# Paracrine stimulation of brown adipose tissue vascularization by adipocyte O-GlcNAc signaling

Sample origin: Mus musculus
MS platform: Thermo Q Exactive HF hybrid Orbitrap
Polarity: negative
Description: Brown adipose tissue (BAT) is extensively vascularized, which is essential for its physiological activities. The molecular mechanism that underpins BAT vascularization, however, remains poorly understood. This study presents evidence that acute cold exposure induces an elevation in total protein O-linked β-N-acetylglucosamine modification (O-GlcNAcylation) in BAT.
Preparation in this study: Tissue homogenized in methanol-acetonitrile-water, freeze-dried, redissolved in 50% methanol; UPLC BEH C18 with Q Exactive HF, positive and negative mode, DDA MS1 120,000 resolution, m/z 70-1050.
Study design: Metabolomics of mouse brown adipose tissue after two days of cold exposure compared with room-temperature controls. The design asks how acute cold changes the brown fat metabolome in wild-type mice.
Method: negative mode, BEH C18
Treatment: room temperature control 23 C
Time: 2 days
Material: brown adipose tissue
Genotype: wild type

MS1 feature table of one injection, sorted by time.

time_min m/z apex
0.73 304.9267 4.8e4
0.73 602.7772 4.5e4
0.73 102.9603 4.1e4
0.73 487.9559 4.1e4
0.73 158.0599 4.0e4
0.73 438.8228 3.4e4
0.73 706.8077 3.4e4
0.73 214.9190 3.2e4
0.74 229.0594 3.0e5
0.74 296.8821 3.0e5
0.74 584.8057 2.7e5
0.74 232.0049 2.3e5
0.74 652.7939 2.3e5
0.74 284.0183 2.2e5
0.74 212.9209 2.0e5
0.74 168.9521 1.8e5
0.74 704.8086 1.7e5
0.74 720.7826 1.6e5
0.74 448.8306 1.5e5
0.74 365.0344 1.2e5
0.74 600.7795 1.0e5
0.74 668.7676 9.9e4
0.74 170.9478 9.7e4
0.74 772.7970 9.3e4
0.74 380.8435 9.1e4
0.74 433.0216 8.9e4
0.74 393.0404 8.9e4
0.74 367.9798 8.4e4
0.74 532.7913 7.4e4
0.74 352.0058 7.3e4
0.74 804.7449 6.4e4
0.74 435.9672 5.9e4
0.74 450.8287 4.9e4
0.74 820.7180 4.3e4
0.74 516.9824 4.2e4
0.74 684.7434 3.6e4
0.74 738.7552 3.5e4
0.74 451.9410 3.4e4
0.74 600.9443 3.3e4
0.74 100.9647 3.3e4
0.74 670.7657 3.3e4
0.74 722.7816 3.2e4
0.74 872.7324 3.0e4
0.74 445.0539 2.4e4
0.75 516.8174 2.7e5
0.75 309.0790 1.3e5
0.75 736.7564 8.9e4
0.75 518.8153 8.5e4
0.75 297.0468 7.5e4
0.75 586.8036 7.4e4
0.75 298.8801 6.6e4
0.75 654.7918 6.4e4
0.75 220.9654 5.7e4
0.75 381.0082 4.7e4
0.75 288.9527 4.4e4
0.75 320.9007 4.3e4
0.75 752.7310 4.3e4
0.75 856.7596 3.9e4
0.75 383.9537 3.7e4
0.76 286.0905 1.3e5
0.76 325.0531 8.9e4
0.76 377.0666 5.5e4
0.76 461.0276 4.8e4
0.76 302.0645 4.8e4
0.76 477.0015 4.5e4
0.76 236.9393 4.5e4
0.76 409.0144 4.3e4
0.76 346.0729 3.6e4
0.76 370.0519 3.4e4
0.76 544.9881 2.9e4
0.77 257.0655 2.3e5
0.77 242.9433 3.9e4
0.77 195.1067 3.3e4
0.77 341.0270 2.5e4
0.77 404.8621 2.4e4
0.77 372.9144 2.2e4
0.77 336.8745 2.0e4
0.78 472.8489 2.3e4
0.79 174.1015 3.8e4
0.80 129.0595 1.5e4
0.84 156.0780 6.3e4
0.84 149.0471 4.0e4
0.84 283.0699 1.3e4
0.85 191.1038 4.0e4
0.85 333.1642 2.5e4
0.85 360.0886 1.9e4
0.85 305.0964 1.7e4
0.85 187.1200 1.4e4
0.86 295.1508 3.4e4
0.86 341.1563 2.2e4
0.86 287.1043 1.9e4
0.86 240.9731 1.8e4
0.86 267.0958 1.7e4
0.86 269.1227 1.4e4
0.86 362.1907 1.4e4
0.87 245.1140 1.4e5
0.87 227.1036 8.1e4
0.87 237.1090 7.0e4
0.87 299.9923 6.5e4
0.87 365.1362 5.8e4
